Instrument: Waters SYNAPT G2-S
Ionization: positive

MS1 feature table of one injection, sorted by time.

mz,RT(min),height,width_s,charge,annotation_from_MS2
130.049,2.33,2.1e5,13,1,
265.115,2.33,1.4e5,21,-,
274.066,2.33,1.1e5,17,-,
117.033,2.33,6.5e4,20,-,
186.053,2.33,5.1e4,20,-,
149.059,2.33,5.0e4,17,-,
248.089,2.33,3.8e4,13,-,
136.075,2.33,3.2e4,17,-,
129.065,2.33,2.8e4,13,-,
158.059,2.33,2.7e4,21,-,
123.043,2.33,2.7e4,17,-,
247.105,2.33,2.2e4,13,-,
147.076,2.33,1.6e4,13,-,
289.103,2.33,1.2e4,17,-,
180.064,2.33,9.4e3,17,-,
164.069,2.33,7.0e3,17,-,
397.106,2.33,6.0e3,41,-,
427.117,2.33,3.5e3,41,-,
147.043,2.41,4.1e4,16,-,
229.103,2.41,9.5e3,17,-,
339.101,2.41,7.9e3,20,-,
393.110,2.41,7.4e3,16,-,
181.096,2.41,7.2e3,20,-,
223.093,2.41,7.1e3,86,-,
323.107,2.41,5.8e3,20,-,
549.114,2.41,4.8e3,29,-,
326.193,2.41,4.7e3,32,-,
204.100,2.41,4.4e3,54,-,
395.127,2.41,4.1e3,24,-,
251.088,2.41,3.7e3,49,-,
249.072,2.41,3.4e3,34,-,
302.193,2.47,6.4e4,17,1,
283.113,2.47,4.0e4,17,1,
204.062,2.47,2.0e4,25,-,
346.219,2.47,1.3e4,25,-,
316.209,2.47,6.6e3,17,-,
107.048,2.47,5.8e3,20,-,
350.083,2.47,5.4e3,34,-,
207.062,2.47,5.2e3,17,-,
455.183,2.47,4.6e3,66,1,
231.061,2.47,4.6e3,41,-,
243.118,2.47,4.0e3,58,-,
209.078,2.47,3.6e3,49,-,
280.116,2.47,3.6e3,53,-,
195.135,2.47,3.2e3,32,-,
297.128,2.47,3.1e3,49,-,
253.103,2.47,3.0e3,41,-,
391.096,2.53,6.8e4,20,1,
381.113,2.53,2.2e4,16,-,
269.133,2.53,1.3e4,20,-,
309.128,2.53,8.9e3,41,-,
319.123,2.53,5.2e3,25,-,
353.118,2.53,4.6e3,16,-,
291.118,2.53,2.9e3,29,-,
225.108,2.61,2.0e5,17,-,
369.148,2.61,1.2e5,17,-,
328.209,2.61,2.7e4,17,1,
239.087,2.61,2.3e4,16,-,
377.080,2.61,1.2e4,17,-,
149.095,2.61,9.2e3,17,-,
135.043,2.61,8.2e3,24,-,
247.091,2.61,7.2e3,17,-,
453.168,2.61,7.0e3,29,1,
355.096,2.61,7.0e3,17,-,
249.108,2.61,6.2e3,58,-,
193.120,2.61,5.9e3,17,-,
107.085,2.61,4.2e3,17,-,
215.102,2.61,4.0e3,17,-,
443.187,2.61,3.9e3,20,-,
157.085,2.61,3.6e3,17,-,
131.085,2.61,3.5e3,44,-,
167.105,2.61,3.4e3,42,-,
411.123,2.61,3.3e3,20,-,
263.087,2.61,3.3e3,54,-,
209.128,2.61,3.2e3,13,-,
288.082,2.67,2.6e4,22,-,
241.103,2.67,1.1e4,25,-,
266.101,2.67,4.1e3,29,-,
451.152,2.67,3.7e3,24,-,
374.081,2.75,6.1e4,12,-,
267.118,2.75,4.3e4,17,1,
237.072,2.75,3.1e4,17,-,
130.064,2.75,3.0e4,12,-,
199.020,2.75,1.1e4,17,-,
330.224,2.75,9.8e3,17,1,
191.105,2.75,8.6e3,29,1,
145.101,2.75,3.7e3,29,-,
173.095,2.75,3.1e3,25,-,
163.111,2.75,2.8e3,32,-,
206.077,2.81,6.0e4,29,-,
311.143,2.81,2.4e4,17,1,
265.103,2.81,1.0e4,41,1,
285.182,2.81,9.2e3,29,-,
109.064,2.81,8.6e3,17,-,
151.074,2.81,7.1e3,17,-,
193.084,2.81,6.9e3,17,-,
353.154,2.81,5.9e3,17,-,
395.129,2.81,4.2e3,17,-,
217.121,2.81,3.0e3,32,-,
239.125,2.81,3.0e3,17,-,
344.203,2.89,4.6e4,15,1,
397.106,2.89,2.1e4,15,-,
137.059,2.89,1.7e4,15,-,
191.069,2.89,1.5e4,12,-,
296.148,2.89,8.5e3,29,-,
163.074,2.89,5.6e3,15,-,
272.183,2.89,5.5e3,15,-,
207.099,2.89,4.7e3,70,1,
229.118,2.89,3.1e3,25,-,
279.129,2.95,5.1e4,29,-,
403.153,2.95,3.2e4,20,-,
407.091,2.95,1.9e4,17,-,
305.108,2.95,1.9e4,29,-,
399.122,2.95,1.7e4,17,1,
221.077,2.95,1.5e4,17,-,
227.124,2.95,4.6e3,20,-,
240.121,2.95,3.6e3,17,-,
230.076,2.95,3.3e3,24,-,
307.112,2.95,3.2e3,46,-,
251.124,3.01,5.1e3,57,1,
299.143,3.01,4.4e3,20,-,
255.117,3.01,3.8e3,29,-,
521.230,3.09,2.8e4,29,-,
323.155,3.09,7.0e3,33,-,
395.129,3.09,4.7e3,25,-,
469.162,3.09,3.7e3,17,-,
123.080,3.09,2.8e3,20,-,
279.119,3.09,2.8e3,49,-,
191.069,3.15,2.5e4,12,-,C11H11O3+
241.103,3.15,1.3e4,25,-,
313.159,3.15,4.8e3,25,-,
387.158,3.23,8.6e4,17,-,
311.145,3.23,2.0e4,17,-,
235.056,3.23,1.6e4,25,-,
291.128,3.23,1.5e4,20,-,
293.135,3.23,1.3e4,17,-,
409.141,3.23,6.9e3,17,-,
269.147,3.23,5.7e3,12,-,
295.149,3.23,4.2e3,86,-,
275.124,3.23,4.0e3,17,-,
107.048,3.23,3.8e3,21,-,
337.159,3.23,3.8e3,28,-,
247.130,3.23,3.3e3,21,-,
253.140,3.23,2.8e3,94,-,
206.080,3.29,1.1e4,28,-,
483.142,3.29,9.7e3,36,-,
130.064,3.29,7.3e3,20,-,
407.127,3.29,4.3e3,28,-,
146.059,3.29,2.8e3,33,-,
346.219,3.37,3.9e4,12,1,
385.143,3.37,2.1e4,15,1,
369.148,3.37,1.1e4,15,-,
473.194,3.37,8.5e3,15,-,
135.043,3.43,1.2e4,20,-,
371.164,3.43,6.8e3,17,1,
232.056,3.43,5.0e3,28,-,
287.144,3.43,3.8e3,33,-,
221.077,3.49,2.4e4,15,-,
181.084,3.49,1.4e4,20,-,
407.091,3.49,9.5e3,15,-,
253.103,3.49,8.8e3,20,-,
135.079,3.49,8.3e3,15,-,
225.108,3.49,7.3e3,15,-,
284.183,3.49,4.4e3,20,-,
163.074,3.49,3.7e3,15,-,
209.078,3.49,3.6e3,24,-,
462.228,3.49,3.4e3,20,1,
349.086,3.57,2.2e4,13,-,
391.096,3.57,1.5e4,17,-,
328.209,3.57,8.8e3,20,-,
151.074,3.57,5.9e3,17,-,
367.132,3.57,3.1e3,94,-,
170.059,3.62,1.3e5,24,-,
267.118,3.62,2.3e4,17,1,
115.053,3.62,6.1e3,17,-,
285.128,3.62,3.4e3,20,-,
483.142,3.70,3.8e4,13,-,
130.064,3.70,6.9e3,17,-,
307.112,3.70,6.0e3,25,-,
207.099,3.70,5.7e3,20,-,
497.121,3.70,3.4e3,13,-,
477.132,3.70,2.8e3,28,-,
231.099,3.70,2.8e3,17,-,
383.127,3.76,1.6e4,17,1,
481.126,3.76,1.2e4,12,-,
223.094,3.76,3.2e3,20,-,
305.096,3.76,2.9e3,25,-,
131.048,3.84,4.0e4,24,-,
103.054,3.84,2.4e4,20,-,
449.137,3.84,9.6e3,17,-,
269.134,3.84,5.2e3,20,-,
313.159,3.84,5.0e3,15,-,
273.073,3.90,1.6e4,20,-,
425.139,3.90,4.4e3,20,1,
185.114,3.96,6.6e3,12,-,
358.219,3.96,2.8e3,32,-,
471.178,4.04,9.2e3,17,-,
271.149,4.10,6.1e3,37,-,
197.080,4.10,5.4e3,17,-,
365.117,4.10,3.6e3,20,-,
